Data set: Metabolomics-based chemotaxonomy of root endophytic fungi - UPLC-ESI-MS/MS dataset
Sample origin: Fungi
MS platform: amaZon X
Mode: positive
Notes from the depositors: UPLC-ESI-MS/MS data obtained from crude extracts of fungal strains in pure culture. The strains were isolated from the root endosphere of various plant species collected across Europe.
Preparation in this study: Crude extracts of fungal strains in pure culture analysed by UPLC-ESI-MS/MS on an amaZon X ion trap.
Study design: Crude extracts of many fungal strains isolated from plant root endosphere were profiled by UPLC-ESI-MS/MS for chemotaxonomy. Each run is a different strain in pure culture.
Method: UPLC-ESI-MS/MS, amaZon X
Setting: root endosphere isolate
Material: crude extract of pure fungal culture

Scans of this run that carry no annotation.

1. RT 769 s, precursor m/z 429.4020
mass:
285.2078; 287.1831; 383.3254; 393.2580; 409.3070; 410.3051; 411.2910; 412.3054
rel. int.:
8; 14; 13; 7; 100; 42; 35; 6

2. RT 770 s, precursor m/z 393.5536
mass:
227.1301; 249.1532; 251.1198; 267.1384; 268.0936; 269.1660; 291.1798; 305.1533; 309.1811; 323.1975; 375.2960; 376.2501
rel. int.:
8; 10; 5; 27; 5; 5; 12; 9; 6; 6; 100; 30

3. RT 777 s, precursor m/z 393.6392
mass:
227.1128; 239.1161; 249.1137; 251.1471; 267.1490; 269.2178; 281.0971; 291.1440; 295.1736; 305.2057; 309.2090; 323.2177; 365.2479; 375.2989; 376.3050
rel. int.:
9; 4; 10; 7; 35; 4; 4; 11; 4; 6; 11; 8; 5; 100; 14

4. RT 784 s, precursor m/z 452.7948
mass:
281.0941; 295.1038; 309.1544; 311.0793; 312.3446; 313.3603; 323.2012; 325.1457; 337.1756; 411.1468; 413.2141; 423.3555; 431.8427; 432.3689; 432.7464; 433.2223; 435.2498; 435.9038; 436.2373; 450.0713; 450.5381; 450.8730
rel. int.:
8; 25; 72; 11; 100; 35; 9; 41; 8; 55; 40; 8; 15; 11; 12; 13; 22; 7; 10; 7; 9; 7

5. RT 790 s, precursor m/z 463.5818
mass:
355.2163; 356.1899; 391.3177; 419.2088; 445.2608; 447.1724
rel. int.:
100; 20; 4; 6; 14; 7

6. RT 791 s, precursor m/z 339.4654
mass:
109.0842; 135.1776; 137.1595; 149.0617; 163.0305; 181.1813; 197.9648; 199.0610; 200.0222; 209.1392; 210.8504; 212.9042; 247.1444; 255.2403; 265.2197; 279.0843; 294.2098; 297.1974; 303.2534; 310.3340; 312.2043; 321.2895
rel. int.:
11; 9; 13; 13; 11; 11; 17; 9; 7; 8; 7; 7; 11; 8; 23; 17; 9; 8; 41; 7; 12; 100

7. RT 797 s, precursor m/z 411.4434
mass:
191.0701; 215.1085; 267.1770; 269.1569; 309.1630; 323.1858; 327.2386; 337.2355; 393.3089; 394.2670
rel. int.:
11; 4; 6; 7; 6; 6; 5; 4; 100; 28

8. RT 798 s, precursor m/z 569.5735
mass:
241.2699; 287.1370; 288.1136; 296.1734; 318.1469; 321.3000; 335.1427; 375.1217; 387.0911; 392.4221; 451.1917; 505.3485; 513.1426; 523.3713; 525.3583; 534.1514; 550.3094; 551.3020; 552.0463; 552.3494; 553.3004; 553.5652
rel. int.:
9; 100; 13; 8; 10; 9; 19; 8; 14; 8; 7; 9; 15; 20; 20; 10; 19; 18; 10; 28; 16; 7

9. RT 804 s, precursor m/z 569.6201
mass:
287.1239; 315.1518; 331.1478; 371.2177; 387.7244; 391.3015; 397.2697; 497.3879; 509.3693; 522.3936; 523.3013; 525.3094; 531.3470; 533.1844; 534.4483; 535.3782; 549.3613; 550.3231; 551.2117; 551.4250; 552.3513; 553.3367
rel. int.:
56; 12; 14; 33; 23; 12; 13; 14; 16; 14; 17; 15; 15; 18; 19; 16; 15; 42; 32; 31; 100; 38

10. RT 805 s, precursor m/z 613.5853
mass:
255.1091; 271.1786; 307.3462; 313.1899; 314.1681; 317.1169; 331.1492; 335.2101; 375.2032; 403.1918; 551.2950; 568.3460; 569.1615; 575.2859; 577.3387; 578.2675; 593.3406; 594.1585; 594.4414; 595.3749; 596.3354; 611.3879
rel. int.:
22; 21; 27; 100; 15; 28; 67; 12; 13; 10; 9; 11; 9; 9; 11; 9; 21; 15; 22; 54; 27; 62

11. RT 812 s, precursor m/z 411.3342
mass:
159.0580; 191.0741; 201.1184; 211.0829; 225.1277; 245.1556; 251.1468; 267.2016; 269.1660; 283.1662; 285.1939; 287.1844; 315.1459; 323.2253; 327.1952; 339.1785; 341.2230; 375.2926; 391.2654; 392.2761; 393.2397; 394.2397
rel. int.:
14; 15; 16; 13; 13; 13; 18; 38; 28; 22; 42; 33; 14; 19; 21; 18; 32; 18; 47; 20; 100; 26

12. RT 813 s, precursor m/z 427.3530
mass:
267.1349; 268.1735; 269.1697; 283.1312; 285.1940; 289.1508; 301.2482; 303.1627; 307.2033; 309.2120; 325.1944; 327.1451; 353.2394; 373.2281; 381.3008; 383.2948; 391.2666; 392.2717; 407.2796; 408.3254; 409.2679; 410.2632
rel. int.:
23; 5; 6; 8; 22; 11; 6; 5; 6; 6; 7; 8; 4; 6; 8; 7; 24; 7; 13; 11; 100; 27

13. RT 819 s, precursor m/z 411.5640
mass:
121.0751; 135.0645; 147.0333; 161.0611; 173.1067; 187.0951; 191.0575; 215.1294; 233.1777; 241.2017; 251.0998; 267.1570; 269.1556; 270.0922; 281.1680; 283.1948; 285.1058; 286.2373; 287.1132; 341.2382; 353.2170; 393.2835
rel. int.:
21; 12; 11; 23; 59; 11; 44; 26; 11; 20; 13; 19; 100; 12; 15; 18; 73; 13; 17; 22; 36; 54

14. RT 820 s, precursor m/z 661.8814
mass:
322.7715; 339.1780; 346.2092; 378.2974; 380.3233; 381.2775; 424.2043; 475.3346; 534.3042; 543.4918; 548.7727; 549.2661; 551.2966; 593.1783; 597.3658; 600.4736; 607.2786; 613.4200; 624.3345; 625.4048; 626.4282; 652.8345
rel. int.:
5; 7; 7; 13; 100; 28; 6; 8; 6; 5; 6; 6; 8; 6; 7; 6; 10; 9; 7; 7; 6; 5

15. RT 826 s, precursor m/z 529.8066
mass:
290.0533; 301.2358; 360.1218; 441.2536; 449.2009; 467.3746; 483.4336; 485.3640; 486.3336; 492.6598; 493.5041; 499.3472; 509.4640; 510.3058; 510.4596; 511.0725; 511.3317; 511.9128; 524.3366; 525.2847; 526.3779; 527.2493
rel. int.:
21; 30; 29; 54; 22; 32; 26; 40; 36; 23; 29; 26; 25; 36; 22; 28; 46; 22; 95; 100; 38; 23

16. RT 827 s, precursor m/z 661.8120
mass:
239.1644; 336.1160; 380.3077; 381.3300; 405.1559; 489.3859; 495.1980; 513.3687; 549.3129; 551.3512; 587.4075; 599.4210; 623.3492; 625.2849; 627.4072; 641.3702; 642.4647; 643.4108; 644.3994; 645.5286; 657.4259; 659.3088
rel. int.:
7; 25; 100; 33; 10; 9; 12; 7; 26; 12; 6; 8; 14; 10; 12; 17; 20; 21; 16; 8; 14; 10

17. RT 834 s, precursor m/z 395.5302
mass:
199.1390; 241.1073; 251.1453; 252.1851; 253.1329; 267.1878; 269.1988; 270.1756; 271.1973; 283.2134; 293.1902; 294.1855; 297.2142; 307.2066; 311.2153; 312.1987; 325.1874; 335.2538; 336.2215; 337.2358; 377.2946; 378.2432
rel. int.:
6; 13; 28; 7; 11; 5; 49; 7; 16; 5; 35; 8; 6; 23; 100; 22; 18; 8; 5; 6; 87; 18

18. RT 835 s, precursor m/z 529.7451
mass:
291.1850; 317.2088; 343.2433; 349.1027; 358.9782; 387.1730; 446.4239; 457.2608; 473.2554; 482.1879; 483.2282; 484.2715; 485.2088; 485.4421; 487.2997; 498.2331; 505.2024; 509.5524; 510.3575; 511.4084; 512.3914; 513.3776
rel. int.:
15; 14; 14; 26; 21; 26; 17; 15; 16; 31; 100; 68; 94; 16; 22; 17; 14; 14; 94; 70; 80; 61

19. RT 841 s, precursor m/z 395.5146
mass:
185.1026; 201.1018; 227.1573; 241.1172; 251.1746; 252.1437; 253.1331; 269.1415; 270.1865; 271.2150; 283.2120; 293.2004; 297.2043; 307.2280; 311.2012; 312.2052; 325.1755; 335.2795; 337.2477; 376.2412; 377.3073; 378.2888
rel. int.:
5; 8; 7; 8; 25; 4; 6; 33; 4; 13; 6; 32; 7; 16; 100; 23; 17; 7; 6; 7; 91; 24

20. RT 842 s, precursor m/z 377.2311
mass:
157.0754; 159.0938; 171.0874; 183.0610; 185.1104; 197.0576; 209.1256; 211.1790; 225.0905; 235.1129; 236.1709; 237.1354; 249.0857; 250.1051; 251.1415; 252.1541; 253.2504; 279.1248; 293.1591; 295.2357; 297.1542; 307.1733
rel. int.:
47; 32; 41; 11; 18; 20; 15; 12; 19; 18; 13; 12; 74; 35; 100; 27; 17; 12; 65; 10; 10; 19

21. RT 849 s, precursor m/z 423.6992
mass:
167.1065; 197.1253; 199.1122; 253.1172; 267.2020; 269.1445; 285.2292; 295.2382; 297.1998; 298.1996; 309.2353; 310.2739; 311.2737; 312.2699; 313.2924; 325.2106; 382.1344; 400.9992; 401.8964; 405.3273; 406.2942; 407.2723
rel. int.:
5; 5; 7; 9; 8; 8; 5; 8; 100; 23; 64; 10; 84; 18; 5; 30; 5; 7; 6; 87; 36; 8

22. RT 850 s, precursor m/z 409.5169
mass:
189.0505; 227.0943; 243.1272; 266.0624; 267.1565; 269.0926; 283.1083; 284.1382; 285.1635; 286.0944; 309.1330; 311.1722; 339.0917; 352.0980; 363.1920; 373.2452; 375.2305; 381.3778; 390.2164; 391.2131; 392.1177; 393.2957
rel. int.:
26; 27; 23; 16; 19; 26; 21; 16; 97; 18; 17; 20; 27; 21; 28; 23; 20; 27; 24; 100; 27; 47

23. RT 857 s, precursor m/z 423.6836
mass:
177.1342; 195.0062; 239.0112; 245.1698; 267.3013; 285.1647; 297.1824; 298.1245; 307.2119; 309.2498; 310.2509; 311.2171; 312.2706; 313.3780; 325.1736; 326.2183; 381.0588; 382.2047; 401.9631; 405.2832; 406.2399; 407.3352
rel. int.:
10; 12; 11; 11; 9; 11; 35; 15; 11; 73; 13; 58; 13; 12; 24; 12; 11; 10; 12; 100; 34; 25

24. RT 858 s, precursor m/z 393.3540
mass:
149.0287; 150.0017; 167.0450; 211.1326; 227.0592; 249.1501; 251.1073; 260.1171; 267.1876; 268.1149; 269.1453; 279.0076; 280.0611; 281.0509; 293.1415; 309.1969; 335.1378; 347.2225; 365.3182; 373.1775; 375.2790; 376.3082
rel. int.:
100; 22; 48; 13; 18; 38; 37; 14; 60; 88; 32; 43; 28; 13; 14; 23; 16; 14; 15; 17; 93; 30

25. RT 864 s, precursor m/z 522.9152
mass:
255.1468; 270.3196; 271.3206; 283.1780; 296.3595; 298.3217; 495.3720
rel. int.:
8; 77; 13; 4; 7; 100; 5

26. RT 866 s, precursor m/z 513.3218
mass:
218.2098; 256.2780; 385.1512; 427.2394; 439.1903; 443.2852; 455.2861; 457.8342; 465.1061; 466.2798; 467.2912; 469.3570; 477.3226; 478.2911; 479.3593; 493.1711; 494.0852; 494.4096; 495.2606; 496.2677; 509.2687; 511.2127
rel. int.:
5; 6; 7; 6; 5; 5; 8; 5; 6; 6; 5; 6; 16; 11; 77; 7; 5; 10; 15; 17; 5; 100

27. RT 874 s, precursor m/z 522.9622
mass:
237.0585; 239.0891; 255.1623; 269.2618; 270.3370; 271.3079; 272.3191; 283.1437; 296.3294; 297.1453; 298.3141; 299.3538; 407.3409; 423.2329; 433.2727; 464.2061; 465.3580; 473.2362; 503.2656; 503.5831; 504.3819; 505.2913
rel. int.:
5; 10; 16; 6; 78; 9; 5; 5; 5; 44; 100; 16; 16; 10; 5; 5; 88; 6; 10; 6; 5; 11

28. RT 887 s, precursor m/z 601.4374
mass:
235.1480; 277.2097; 287.0217; 321.1624; 327.1458; 330.2106; 337.1802; 415.2166; 422.0532; 438.0844; 469.3372; 514.3301; 528.4251; 541.4832; 557.5008; 582.5842; 583.3151; 599.2097
rel. int.:
5; 4; 4; 8; 5; 7; 7; 6; 5; 4; 5; 5; 4; 5; 8; 7; 11; 100

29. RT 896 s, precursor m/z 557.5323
mass:
294.2092; 327.1135; 342.1480; 344.1440; 371.1905; 375.3227; 401.2696; 439.5039; 464.6792; 497.1987; 512.1609; 513.4420; 520.3883; 521.3673; 522.3528; 533.3665; 538.1410; 538.6129; 539.4877; 540.3812; 547.7572; 555.1971
rel. int.:
22; 22; 26; 26; 37; 17; 32; 23; 26; 28; 18; 32; 38; 100; 31; 17; 21; 22; 81; 43; 19; 58

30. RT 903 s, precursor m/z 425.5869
mass:
144.9454; 149.0590; 171.0833; 173.0727; 185.0809; 187.1306; 191.0437; 223.0672; 239.1068; 244.9981; 274.0906; 283.1301; 284.1638; 291.1468; 315.2167; 381.2406; 391.2781; 406.2841; 406.8973; 407.3066; 408.3298; 409.2932
rel. int.:
12; 14; 8; 10; 11; 9; 19; 12; 19; 10; 8; 13; 10; 9; 46; 13; 21; 16; 9; 48; 25; 100

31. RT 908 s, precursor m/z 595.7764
mass:
255.1206; 256.1138; 271.1082; 313.1471; 314.1721
rel. int.:
36; 5; 21; 100; 17

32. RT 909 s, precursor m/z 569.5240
mass:
212.9889; 255.1086; 256.0598; 271.0947; 313.1457; 314.1452; 327.1728; 371.1617; 552.4287
rel. int.:
5; 42; 8; 19; 100; 14; 4; 5; 5

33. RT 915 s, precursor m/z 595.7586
mass:
255.1214; 256.1391; 271.1112; 313.1574; 314.1412
rel. int.:
26; 4; 17; 100; 11

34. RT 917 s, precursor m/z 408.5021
mass:
188.0857; 195.0532; 213.1700; 226.1830; 233.2189; 240.1740; 266.1550; 268.1140; 283.1456; 284.1973; 296.1738; 350.2403; 351.2981; 363.2965; 364.2502; 366.3117; 379.3160; 380.3446; 389.2896; 390.2691; 391.2396; 392.4210
rel. int.:
30; 20; 24; 41; 21; 23; 21; 40; 18; 22; 49; 100; 29; 28; 61; 62; 23; 47; 28; 69; 64; 26

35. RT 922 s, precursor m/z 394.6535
mass:
134.0728; 135.0885; 282.2082; 308.2383; 322.2723; 323.2206; 324.2460
rel. int.:
100; 11; 5; 4; 34; 38; 6

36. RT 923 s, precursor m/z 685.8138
mass:
197.1782; 266.0840; 358.8342; 389.2094; 425.4892; 442.8965; 447.2091; 451.1776; 466.4334; 469.3032; 515.2117; 526.5525; 551.5546; 581.2417; 617.4285; 640.3157; 641.3804; 645.3342; 650.4602; 667.4282; 669.0892; 683.3351
rel. int.:
24; 14; 13; 100; 6; 19; 8; 14; 52; 15; 25; 17; 9; 13; 30; 37; 16; 9; 34; 21; 24; 10

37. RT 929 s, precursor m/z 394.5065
mass:
134.1150; 135.1242; 199.1021; 211.1335; 227.0816; 251.1303; 253.1560; 265.2075; 267.1711; 268.1292; 269.1330; 270.1617; 283.2649; 297.2493; 309.2023; 322.2534; 323.2437; 335.2470; 336.1973; 375.2892
rel. int.:
32; 5; 10; 11; 8; 7; 6; 5; 24; 100; 40; 7; 4; 5; 6; 8; 19; 13; 6; 11

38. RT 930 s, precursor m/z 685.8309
mass:
477.2488; 497.2407; 515.2189; 598.2091; 599.1841; 616.5649; 618.4590; 629.4364; 637.2555; 638.0530; 640.0618; 640.3240; 643.2496; 643.4640; 649.3460; 650.6163; 653.2736; 665.7736; 666.3624; 668.3987; 670.2770; 683.3933
rel. int.:
55; 36; 74; 37; 96; 34; 34; 96; 46; 41; 51; 100; 43; 47; 36; 66; 48; 40; 48; 35; 47; 37

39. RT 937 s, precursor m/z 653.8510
mass:
271.1603; 313.1791; 314.1291; 329.1796; 371.1933; 372.2007
rel. int.:
11; 37; 8; 20; 100; 20

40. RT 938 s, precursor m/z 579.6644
mass:
237.1296; 239.0788; 297.1590; 298.1489; 461.3621; 519.3620; 520.3567; 521.3552
rel. int.:
5; 12; 52; 5; 10; 100; 30; 7

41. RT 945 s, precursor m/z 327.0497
mass:
131.0920; 184.1403; 186.2185; 187.1999; 191.0092; 199.0137; 228.9784; 230.0352; 231.0393; 232.0789; 246.0444; 294.9930; 299.0807; 310.2710; 313.1170
rel. int.:
8; 8; 100; 15; 11; 47; 6; 30; 40; 8; 8; 11; 8; 4; 6

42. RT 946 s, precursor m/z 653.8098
mass:
271.0887; 313.1924; 314.2233; 317.1538; 329.1238; 330.0753; 371.1784; 372.2200; 373.1897; 619.3843
rel. int.:
9; 35; 13; 12; 23; 7; 100; 18; 12; 5

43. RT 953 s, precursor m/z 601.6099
mass:
349.1915; 350.1555; 459.3502; 546.4874; 599.4849
rel. int.:
100; 16; 11; 5; 7

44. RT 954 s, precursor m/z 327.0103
mass:
131.1517; 186.2398; 187.1606; 188.0313; 191.0898; 199.0096; 199.9749; 229.0033; 230.0337; 231.0146; 246.0094; 295.0716; 296.1751; 299.1286; 312.9737
rel. int.:
14; 100; 16; 6; 6; 33; 6; 4; 20; 40; 13; 24; 5; 9; 4

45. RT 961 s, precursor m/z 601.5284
mass:
303.0532; 349.1548; 350.1404; 459.3695; 557.3513; 583.3525; 599.2950; 599.5814
rel. int.:
4; 60; 10; 6; 7; 4; 100; 6

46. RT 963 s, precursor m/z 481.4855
mass:
203.0628; 217.2366; 239.0641; 244.2541; 251.0646; 253.1349; 283.1209; 325.1535; 355.2119; 356.1978; 357.2074; 371.1938; 395.1880; 435.4290; 436.2610; 437.2612; 438.3939; 453.2370; 458.3463; 462.2906; 463.2214; 465.2939
rel. int.:
8; 6; 23; 7; 9; 8; 36; 10; 100; 26; 6; 9; 11; 11; 6; 7; 7; 9; 7; 6; 7; 23

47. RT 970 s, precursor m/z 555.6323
mass:
273.0403; 461.3338; 462.3810; 519.3812; 520.3745; 521.3541
rel. int.:
5; 25; 7; 100; 26; 6

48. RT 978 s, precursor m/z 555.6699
mass:
461.4058; 519.3800; 520.3851; 521.4003
rel. int.:
18; 100; 22; 6

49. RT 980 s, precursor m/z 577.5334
mass:
237.1133; 253.1126; 254.1059; 295.1416; 296.1995; 325.3102; 535.3787; 536.3708; 537.4274; 575.3165
rel. int.:
12; 18; 4; 42; 8; 5; 100; 28; 5; 13

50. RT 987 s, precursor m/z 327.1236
mass:
131.0833; 158.9512; 184.2088; 186.2341; 187.1473; 191.0869; 199.0116; 229.0920; 230.0679; 231.0484; 245.9914; 295.0719; 313.0765; 314.0492
rel. int.:
7; 5; 7; 100; 17; 10; 43; 4; 21; 32; 5; 19; 11; 4

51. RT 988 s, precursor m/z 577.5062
mass:
237.1489; 253.1629; 295.1104; 405.1897; 533.3429; 535.3671; 536.2821; 536.4619; 537.3191; 560.4182; 567.5538
rel. int.:
6; 16; 44; 8; 4; 100; 21; 5; 4; 5; 5

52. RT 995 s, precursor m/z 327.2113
mass:
131.1136; 132.0354; 159.0466; 186.2047; 187.1326; 191.1024; 199.0159; 230.0415; 231.0534; 245.9580; 295.0820; 312.0530; 313.0469
rel. int.:
6; 5; 4; 100; 11; 8; 47; 13; 56; 5; 13; 5; 9

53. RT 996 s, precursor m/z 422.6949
mass:
134.0930; 135.1110; 148.1168; 296.1677; 322.2142; 323.2634; 336.2241; 337.2766; 338.2766; 350.2815
rel. int.:
41; 5; 11; 10; 9; 4; 100; 48; 8; 11

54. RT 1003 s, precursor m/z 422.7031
mass:
134.1401; 148.0785; 296.2415; 322.2758; 336.2575; 337.2343; 338.2277; 350.2984; 351.2531
rel. int.:
23; 12; 5; 5; 100; 34; 5; 9; 7

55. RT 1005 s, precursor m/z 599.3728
mass:
231.9407; 303.0561; 315.1536; 328.1631; 343.1409; 344.1085; 347.1474; 354.3656; 372.2722; 419.3970; 436.4341; 511.2685; 553.1873; 553.3834; 555.2219; 564.5161; 580.1508; 581.2160; 582.2679; 583.6298; 588.5844; 589.2719
rel. int.:
26; 24; 48; 30; 24; 29; 27; 25; 30; 31; 100; 30; 31; 27; 50; 30; 36; 27; 27; 29; 33; 25

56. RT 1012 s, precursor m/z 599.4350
mass:
201.2402; 260.9335; 315.1734; 316.2453; 347.2002; 348.3232; 371.2176; 427.8347; 449.1947; 482.2095; 494.1780; 505.2659; 507.3704; 511.2285; 515.4534; 537.3997; 538.4917; 555.1828; 565.3956; 573.2232; 580.3237; 584.3202
rel. int.:
13; 12; 100; 26; 14; 23; 18; 12; 14; 12; 11; 13; 62; 36; 14; 12; 17; 35; 30; 19; 55; 33

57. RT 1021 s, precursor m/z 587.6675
mass:
214.9206; 293.1655; 335.1122; 336.1830; 431.8345; 445.3807; 446.2688; 474.3028; 475.3080; 501.2401; 530.3261; 531.2591; 531.4457; 532.3931; 543.4722; 544.3829; 545.3767; 570.4857; 571.3366
rel. int.:
11; 5; 71; 6; 6; 12; 8; 56; 19; 5; 100; 43; 9; 7; 10; 7; 5; 7; 4

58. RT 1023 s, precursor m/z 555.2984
mass:
215.0938; 239.1467; 255.0912; 284.3033; 297.1223; 312.3344; 327.1079; 351.2405; 371.2064; 386.1685; 387.2811; 405.2105; 423.2553; 467.1487; 484.9905; 487.5531; 497.3802; 500.2093; 509.1600; 511.2636; 512.2271; 536.2431
rel. int.:
14; 26; 12; 10; 29; 9; 29; 14; 47; 16; 11; 21; 21; 11; 9; 10; 11; 14; 12; 100; 11; 9

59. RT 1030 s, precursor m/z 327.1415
mass:
131.1106; 186.2191; 191.0947; 199.0359; 228.9821; 230.0869; 231.0464; 246.0548; 267.0622; 272.3345; 295.0590; 296.1222; 299.1300
rel. int.:
9; 100; 14; 43; 5; 15; 48; 9; 5; 4; 17; 5; 5

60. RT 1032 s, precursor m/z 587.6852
mass:
284.2094; 290.9609; 335.0717; 339.1045; 369.1786; 389.1498; 393.1763; 437.1042; 474.2587; 513.3480; 526.3351; 530.3598; 531.3446; 540.2468; 542.3407; 543.2881; 544.5527; 557.2903; 568.4241; 569.4796; 571.3203; 571.8076
rel. int.:
27; 26; 74; 34; 25; 29; 44; 26; 67; 23; 28; 100; 32; 54; 28; 50; 21; 49; 47; 37; 38; 24
